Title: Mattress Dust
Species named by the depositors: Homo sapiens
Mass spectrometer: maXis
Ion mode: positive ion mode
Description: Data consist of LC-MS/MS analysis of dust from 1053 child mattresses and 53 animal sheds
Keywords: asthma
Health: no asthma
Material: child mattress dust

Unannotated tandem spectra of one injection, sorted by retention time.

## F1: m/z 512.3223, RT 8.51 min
Top, 50-100%:
512.321
Mid, 5-20%:
333.185, 509.331

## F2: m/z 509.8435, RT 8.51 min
Top, 50-100%:
507.325, 508.331
Low, 0-5%:
133.085, 166.086, 167.092, 177.110, 215.086, 277.091, 333.183, 381.186, 421.222

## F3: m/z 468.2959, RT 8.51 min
Top, 50-100%:
468.296
Mid, 5-20%:
133.086, 144.075, 377.211
Low, 0-5%:
134.090, 166.086, 177.108, 221.136, 289.160, 290.166, 331.166, 333.186, 334.193, 375.199, 399.272, 419.222, 465.289, 465.792, 466.292

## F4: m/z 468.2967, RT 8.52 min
Top, 50-100%:
468.296
Mid, 5-20%:
133.085, 144.076, 289.159, 377.208
Low, 0-5%:
166.086, 177.110, 221.137, 233.064, 290.165, 333.187, 334.192, 375.196, 385.252, 399.260, 419.222, 463.253, 465.283, 465.788

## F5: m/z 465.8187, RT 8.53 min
Top, 50-100%:
463.301, 464.305
Mid, 5-20%:
133.085, 144.075, 166.088, 177.111, 289.159, 333.189, 375.194, 377.210, 437.228
Low, 0-5%:
221.138, 290.163, 331.178, 334.186, 337.158, 378.208, 399.266, 421.250

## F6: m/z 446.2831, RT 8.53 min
Top, 50-100%:
446.282
Mid, 5-20%:
133.086, 144.077, 177.110, 333.183
Low, 0-5%:
134.090, 166.084, 287.143, 289.162, 377.208, 419.232, 421.763, 437.235, 443.266, 443.332, 443.776, 444.344, 444.778

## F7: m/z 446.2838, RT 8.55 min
Top, 50-100%:
446.283
Mid, 5-20%:
133.085, 177.112, 443.332, 443.770
Low, 0-5%:
144.073, 199.095, 333.188, 377.210, 385.250, 419.217, 437.233, 443.274, 444.271

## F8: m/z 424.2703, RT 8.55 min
Top, 50-100%:
424.270
Mid, 5-20%:
133.084, 177.110, 309.277, 385.174, 399.747, 421.264, 421.761, 422.259

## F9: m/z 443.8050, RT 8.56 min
Top, 50-100%:
133.085, 333.188
High, 20-50%:
144.077, 177.109, 221.134, 419.221, 437.226, 438.232

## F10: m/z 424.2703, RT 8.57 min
Top, 50-100%:
324.322, 424.268
Mid, 5-20%:
310.274, 385.170, 421.252, 421.767, 422.266

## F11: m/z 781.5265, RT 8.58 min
Top, 50-100%:
781.526
Low, 0-5%:
133.084

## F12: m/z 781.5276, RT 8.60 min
Top, 50-100%:
781.525

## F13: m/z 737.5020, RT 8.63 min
Top, 50-100%:
737.501
Low, 0-5%:
737.290

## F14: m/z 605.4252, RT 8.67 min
Top, 50-100%:
605.425

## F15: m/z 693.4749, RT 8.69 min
Top, 50-100%:
693.474
Low, 0-5%:
605.422

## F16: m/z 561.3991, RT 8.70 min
Top, 50-100%:
561.400

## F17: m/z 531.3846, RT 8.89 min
Top, 50-100%:
531.385
Mid, 5-20%:
137.046

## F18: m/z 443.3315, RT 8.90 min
Top, 50-100%:
443.332
Mid, 5-20%:
309.274

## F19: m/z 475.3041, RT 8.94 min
Top, 50-100%:
473.342, 475.302
Mid, 5-20%:
282.275
Low, 0-5%:
133.085, 177.113, 221.135, 333.187, 375.203

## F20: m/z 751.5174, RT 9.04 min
Top, 50-100%:
751.518

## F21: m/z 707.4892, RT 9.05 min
Top, 50-100%:
707.490

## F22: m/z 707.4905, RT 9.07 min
Top, 50-100%:
707.491

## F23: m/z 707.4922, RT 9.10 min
Top, 50-100%:
707.491

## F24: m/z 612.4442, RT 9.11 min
Top, 50-100%:
612.445
High, 20-50%:
133.084, 177.110
Mid, 5-20%:
183.210, 221.135, 415.257, 597.457
Low, 0-5%:
315.285

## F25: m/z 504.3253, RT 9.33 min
Top, 50-100%:
504.325
Mid, 5-20%:
133.084, 177.109, 501.377
Low, 0-5%:
144.075, 166.086, 221.133, 289.160, 308.296, 333.186, 375.200, 377.209, 378.221, 463.251, 501.813, 502.368

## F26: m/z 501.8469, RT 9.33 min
Top, 50-100%:
133.086, 144.073, 177.111, 377.212
High, 20-50%:
166.089, 188.101, 413.284, 419.224, 421.238, 457.317

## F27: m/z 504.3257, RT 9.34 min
Top, 50-100%:
504.324
Mid, 5-20%:
133.087, 144.075, 166.088, 177.109, 377.214, 419.224, 463.246, 501.378, 502.376

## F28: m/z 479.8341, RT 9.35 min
Top, 50-100%:
133.085, 144.074, 177.111, 377.209
High, 20-50%:
166.092, 188.098, 221.134, 289.158, 333.186, 375.197, 419.221, 421.235, 463.251, 464.261
Mid, 5-20%:
334.186, 391.189, 399.269

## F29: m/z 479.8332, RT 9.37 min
Top, 50-100%:
133.085, 144.076, 177.110, 377.210
High, 20-50%:
166.089, 221.138, 289.161, 333.184, 413.294, 421.232, 443.291

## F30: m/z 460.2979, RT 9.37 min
Top, 50-100%:
460.297
Mid, 5-20%:
133.086, 144.074, 333.183, 377.209
Low, 0-5%:
457.294

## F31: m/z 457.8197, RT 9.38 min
Top, 50-100%:
133.085, 177.110, 333.187, 377.212, 437.236
High, 20-50%:
144.078, 421.238, 427.307

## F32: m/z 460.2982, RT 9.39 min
Top, 50-100%:
460.299
Mid, 5-20%:
107.083, 133.087, 144.074, 177.110, 333.186
Low, 0-5%:
289.158, 377.209, 437.238, 457.297, 458.295

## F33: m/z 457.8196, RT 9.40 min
Top, 50-100%:
177.109, 333.185, 437.228
High, 20-50%:
133.086, 144.078, 377.221

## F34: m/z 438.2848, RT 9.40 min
Top, 50-100%:
438.283
Mid, 5-20%:
289.151

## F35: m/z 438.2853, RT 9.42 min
Top, 50-100%:
438.286
Mid, 5-20%:
133.084, 177.107, 333.182

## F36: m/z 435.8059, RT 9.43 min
Top, 50-100%:
233.065, 333.185

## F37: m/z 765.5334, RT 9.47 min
Top, 50-100%:
765.530
Low, 0-5%:
133.084

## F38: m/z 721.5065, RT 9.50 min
Top, 50-100%:
721.507
Low, 0-5%:
283.264

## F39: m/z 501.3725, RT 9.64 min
Top, 50-100%:
501.373

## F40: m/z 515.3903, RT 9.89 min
Top, 50-100%:
515.390

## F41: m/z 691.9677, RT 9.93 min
Top, 50-100%:
177.110
High, 20-50%:
133.083, 144.074, 166.088, 188.104, 221.139, 289.155, 333.185, 377.207, 421.242

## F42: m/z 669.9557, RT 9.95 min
Top, 50-100%:
133.087, 144.076, 166.090, 177.109
High, 20-50%:
124.078, 188.104, 199.093, 311.288, 333.190, 377.213

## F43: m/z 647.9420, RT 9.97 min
Top, 50-100%:
133.087, 144.075, 177.111, 188.100, 221.136, 232.130, 289.161, 333.186, 377.209
High, 20-50%:
166.091, 613.338

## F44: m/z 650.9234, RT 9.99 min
Top, 50-100%:
650.923
High, 20-50%:
648.472
Mid, 5-20%:
133.085, 144.076, 166.086, 177.111, 647.468
Low, 0-5%:
221.136, 333.191, 377.211

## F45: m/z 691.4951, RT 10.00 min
Top, 50-100%:
691.496

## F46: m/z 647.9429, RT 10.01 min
Top, 50-100%:
133.087, 144.074, 177.109

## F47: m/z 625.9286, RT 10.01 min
Top, 50-100%:
133.086, 144.076, 177.110, 283.259, 333.183, 377.214
High, 20-50%:
117.090, 124.076, 155.100, 166.090, 210.114, 221.133, 265.163, 284.266, 287.147, 289.166, 311.287, 413.288, 419.222, 441.316, 551.294

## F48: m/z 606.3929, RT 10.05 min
Top, 50-100%:
603.442, 604.445, 606.393
Low, 0-5%:
133.085, 144.074, 166.090, 177.113, 188.102, 283.260, 333.184, 377.209

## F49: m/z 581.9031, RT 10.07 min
Top, 50-100%:
283.261
High, 20-50%:
133.085, 144.075, 177.109, 284.263, 333.186
Mid, 5-20%:
166.089, 221.137, 377.215, 441.317, 485.357, 525.298, 569.302

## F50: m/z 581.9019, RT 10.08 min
Top, 50-100%:
283.259
High, 20-50%:
133.087, 177.110, 284.265
Mid, 5-20%:
144.076, 155.098, 166.089, 221.132, 289.157, 333.189, 377.213, 399.270, 465.258

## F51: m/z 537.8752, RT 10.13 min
Top, 50-100%:
133.085, 177.110, 283.261, 377.213
High, 20-50%:
144.076, 166.088, 188.102, 284.261, 333.187, 378.212, 481.259, 525.291
Mid, 5-20%:
289.161, 375.194, 421.234, 427.306

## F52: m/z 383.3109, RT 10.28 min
Top, 50-100%:
383.310
Low, 0-5%:
214.251, 368.382

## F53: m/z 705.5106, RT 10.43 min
Top, 50-100%:
705.511

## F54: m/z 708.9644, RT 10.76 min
Top, 50-100%:
708.962
Mid, 5-20%:
133.083, 144.072, 177.112, 333.189
Low, 0-5%:
210.113, 377.215, 421.234

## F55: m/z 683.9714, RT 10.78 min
Top, 50-100%:
133.085, 144.076, 166.089, 177.111
High, 20-50%:
97.104, 117.090, 188.100, 199.086, 210.113, 221.135, 334.183, 377.211, 657.369

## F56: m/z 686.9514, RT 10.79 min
Top, 50-100%:
686.953
Mid, 5-20%:
133.085, 144.077, 166.088, 177.114, 188.101, 377.205, 421.242

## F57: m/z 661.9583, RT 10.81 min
Top, 50-100%:
133.086, 144.075, 177.110, 188.101, 210.116, 333.192
High, 20-50%:
124.077, 146.094, 166.090, 239.149, 305.157, 377.217, 657.374, 659.471

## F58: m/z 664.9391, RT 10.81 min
Top, 50-100%:
664.939
Mid, 5-20%:
133.085, 144.076, 166.089, 333.189
Low, 0-5%:
177.112, 188.102, 232.128, 421.241, 551.310, 657.367, 661.476

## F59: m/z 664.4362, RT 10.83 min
Top, 50-100%:
664.436
Mid, 5-20%:
144.077, 166.087, 177.110, 661.472
Low, 0-5%:
188.099, 333.190

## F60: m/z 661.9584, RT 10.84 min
Top, 50-100%:
659.470
High, 20-50%:
133.086, 177.110
Mid, 5-20%:
144.075, 166.088, 188.102, 210.115, 221.140, 333.184, 375.197, 421.240, 569.316
